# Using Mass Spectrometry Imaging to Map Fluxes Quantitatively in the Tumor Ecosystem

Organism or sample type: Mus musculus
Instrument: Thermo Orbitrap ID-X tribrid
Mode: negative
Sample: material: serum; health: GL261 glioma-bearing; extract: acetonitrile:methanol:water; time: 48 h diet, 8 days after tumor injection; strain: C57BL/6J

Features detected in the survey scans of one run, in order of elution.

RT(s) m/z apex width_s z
376 367.147 4.7e4 10 -
376 71.014 4.1e4 12 -
376 366.144 3.9e4 10 -
376 101.025 3.6e4 12 -
376 102.028 3.2e4 12 -
376 565.231 2.6e4 12 -
376 166.062 2.6e4 12 -
376 115.031 2.3e4 12 -
376 223.052 1.9e4 12 -
376 161.046 1.9e4 33 -
376 103.031 1.8e4 12 -
376 73.021 1.7e4 14 -
376 165.059 1.5e4 12 -
376 231.082 1.4e4 12 -
376 364.137 1.3e4 10 -
376 163.052 1.3e4 31 -
376 144.038 1.1e4 14 -
376 245.097 1.1e4 10 -
376 100.031 1.1e4 10 -
376 145.042 1.0e4 14 -
376 122.045 1.0e4 14 -
376 187.080 9.7e3 12 -
376 162.049 9.6e3 31 -
376 166.064 9.6e3 14 -
376 220.052 9.6e3 12 -
376 561.217 9.3e3 12 -
376 218.045 8.1e3 14 -
376 133.042 8.0e3 12 -
376 228.081 7.9e3 10 -
376 131.035 7.9e3 14 -
376 245.100 7.9e3 10 -
376 390.176 7.8e3 8 -
376 72.017 7.6e3 14 -
376 222.100 7.4e3 10 -
376 165.061 7.4e3 12 -
376 457.124 7.4e3 14 -
376 218.086 7.3e3 8 -
376 362.130 7.2e3 12 -
376 215.033 7.1e3 16 -
376 219.090 7.0e3 8 -
376 120.038 6.7e3 12 -
376 245.092 6.1e3 10 -
376 144.040 6.1e3 10 -
376 557.204 6.1e3 10 -
376 173.424 6.0e3 23 -
376 324.094 6.0e3 8 -
376 311.172 5.9e3 42 -
376 83.026 5.4e3 27 -
376 133.043 4.9e3 14 -
376 558.209 4.7e3 10 -
376 110.045 4.6e3 14 -
376 87.027 4.5e3 16 -
376 278.118 4.4e3 14 -
376 197.022 4.3e3 10 -
376 275.108 4.0e3 10 -
376 339.201 3.7e3 44 -
376 74.991 3.5e3 93 -
376 149.061 3.4e3 32 -
376 77.016 3.4e3 29 -
376 454.114 3.1e3 10 -
378 90.019 1.1e5 8 -
378 90.028 7.8e4 17 -
378 313.136 5.3e4 8 -
378 315.143 4.9e4 8 -
378 314.139 3.1e4 10 -
378 131.066 3.1e4 8 -
378 113.024 2.4e4 14 -
378 312.133 2.4e4 10 -
378 190.063 2.4e4 10 -
378 188.056 2.2e4 10 -
378 310.126 2.0e4 12 -
378 311.129 1.9e4 8 -
378 562.220 1.7e4 12 1
378 188.058 1.5e4 10 -
378 559.210 1.5e4 10 -
378 277.134 1.4e4 10 -
378 189.060 1.3e4 8 -
378 274.124 1.3e4 10 -
378 100.031 1.2e4 14 -
378 154.064 1.1e4 21 -
378 191.066 1.0e4 12 -
378 192.070 1.0e4 8 -
378 363.133 9.9e3 10 -
378 560.215 9.8e3 12 -
378 564.227 9.5e3 16 -
378 191.068 9.1e3 8 -
378 130.043 8.4e3 14 -
378 189.062 7.4e3 10 -
378 231.084 7.0e3 14 -
378 334.137 6.7e3 14 -
378 289.053 6.4e3 12 -
378 121.042 6.4e3 18 -
378 145.043 6.2e3 16 -
378 393.142 5.8e3 12 -
378 193.073 5.6e3 10 -
378 556.200 5.2e3 12 -
378 216.036 4.8e3 14 -
378 129.057 4.8e3 15 -
378 245.064 4.6e3 14 -
378 240.000 4.2e3 8 -
378 413.117 4.2e3 8 -
378 361.127 4.2e3 8 -
380 129.039 1.3e4 12 -
380 104.063 1.0e4 10 -
380 190.065 1.0e4 10 -
380 103.059 9.4e3 10 -
380 192.072 6.4e3 8 -
380 283.114 6.2e3 8 -
380 77.970 5.8e3 42 -
380 112.052 4.7e3 60 -
380 133.052 4.4e3 10 -
382 128.036 6.3e4 19 -
382 367.028 2.2e4 12 -
382 102.056 2.1e4 10 -
382 103.004 1.8e4 12 -
382 294.096 1.5e4 8 -
382 130.042 1.4e4 21 -
382 332.130 1.2e4 10 -
382 172.960 8.8e3 25 -
382 132.049 6.5e3 10 -
382 105.066 6.4e3 8 -
382 159.032 6.2e3 19 -
382 333.133 6.0e3 8 -
382 267.058 5.6e3 10 -
382 304.027 5.1e3 8 -
382 364.018 4.4e3 10 -
382 366.032 3.8e3 10 -
382 479.261 3.3e3 12 -
382 245.043 3.0e3 12 -
384 146.049 8.7e3 15 -
384 134.866 6.3e3 28 -
384 212.835 4.8e3 34 -
384 173.057 4.6e3 8 -
384 261.007 3.9e3 13 -
384 150.041 3.8e3 15 -
384 199.055 3.2e3 8 -
384 445.005 2.9e3 8 -
386 172.958 1.1e5 8 -
386 154.948 1.0e5 8 -
386 123.902 8.3e4 11 -
386 331.146 5.5e4 8 1
386 125.900 3.9e4 21 -
386 147.030 3.2e4 11 1
386 333.152 2.6e4 6 -
386 156.946 2.3e4 27 -
386 247.093 1.5e4 8 -
386 334.155 1.5e4 6 -
386 150.040 1.4e4 11 -
386 152.046 1.1e4 8 -
386 330.142 9.6e3 8 -
386 194.906 8.6e3 8 -
386 115.040 8.1e3 26 -
386 328.135 7.8e3 6 -
386 132.030 7.5e3 9 -
386 249.100 7.3e3 11 -
386 248.097 7.1e3 11 -
386 335.159 6.4e3 6 -
386 336.162 5.7e3 6 -
386 129.057 5.0e3 45 -
386 249.103 4.6e3 9 -
386 250.103 4.4e3 11 -
388 319.027 3.6e4 17 1
388 322.037 1.5e4 15 -
388 321.034 1.3e4 17 -
388 317.129 1.3e4 13 -
388 323.040 7.8e3 17 -
388 247.096 6.6e3 11 -
388 255.241 6.3e3 26 -
388 324.044 6.1e3 15 -
388 75.963 6.0e3 23 -
388 162.986 3.1e3 22 -
388 251.107 3.0e3 11 -
391 162.983 1.4e5 13 -
391 129.058 5.8e4 11 -
391 316.123 1.8e4 11 -
391 315.120 1.7e4 13 -
391 318.130 1.6e4 11 -
391 131.065 1.6e4 11 -
391 317.127 1.5e4 11 -
391 313.113 1.2e4 11 -
391 284.270 9.4e3 34 -
391 132.068 9.4e3 11 -
391 314.116 9.3e3 11 -
391 319.133 8.0e3 13 -
391 154.949 7.3e3 34 -
391 320.136 6.3e3 13 -
391 294.141 6.1e3 9 -
391 296.148 5.0e3 9 -
391 170.054 4.7e3 15 -
391 169.050 4.4e3 19 -
391 296.038 3.0e3 9 -
393 174.041 3.7e4 11 1
393 128.055 3.4e4 9 -
393 178.054 8.8e3 11 -
393 146.069 5.8e3 13 -
393 301.107 5.7e3 13 -
393 177.052 4.4e3 11 -
393 175.044 4.2e3 11 -
393 293.138 3.6e3 9 -
393 291.131 3.5e3 9 -
